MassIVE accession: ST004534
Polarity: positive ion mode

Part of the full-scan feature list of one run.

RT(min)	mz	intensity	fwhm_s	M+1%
1.34	682.485	1.0e5	9	-
1.34	675.501	9.6e4	9	-
1.34	674.505	8.2e4	9	-
1.34	695.283	6.7e4	9	-
1.34	650.590	6.7e4	9	-
1.34	684.536	4.8e4	9	-
1.34	674.544	3.3e4	9	-
1.36	685.552	3.1e6	9	-
1.36	656.582	5.6e5	9	-
1.36	686.437	3.3e5	9	-
1.36	665.423	2.4e5	9	-
1.36	655.466	2.4e5	9	-
1.36	678.509	2.0e5	9	-
1.36	699.408	1.9e5	9	-
1.36	694.514	1.8e5	9	39
1.36	682.455	1.8e5	9	36
1.36	679.315	1.3e5	9	-
1.36	664.570	1.3e5	9	-
1.36	653.549	1.2e5	9	-
1.36	693.451	9.9e4	9	-
1.36	673.628	9.6e4	9	-
1.36	652.535	9.4e4	9	-
1.36	664.317	7.9e4	9	-
1.36	670.480	7.5e4	9	-
1.36	657.543	7.5e4	9	-
1.36	659.616	7.0e4	9	-
1.36	686.201	7.0e4	9	54
1.36	665.511	5.8e4	9	-
1.36	679.481	5.3e4	9	-
1.36	653.603	5.0e4	9	-
1.36	673.339	4.9e4	9	-
1.36	668.438	4.1e4	9	-
1.36	677.475	3.8e4	6	-
1.36	691.488	3.6e4	9	-
1.36	699.550	3.5e4	8	-
1.40	714.540	1.3e6	9	-
1.40	707.342	1.5e5	5	-
1.42	723.598	9.4e5	9	-
1.42	723.491	4.4e5	9	-
1.42	748.291	3.1e5	9	-
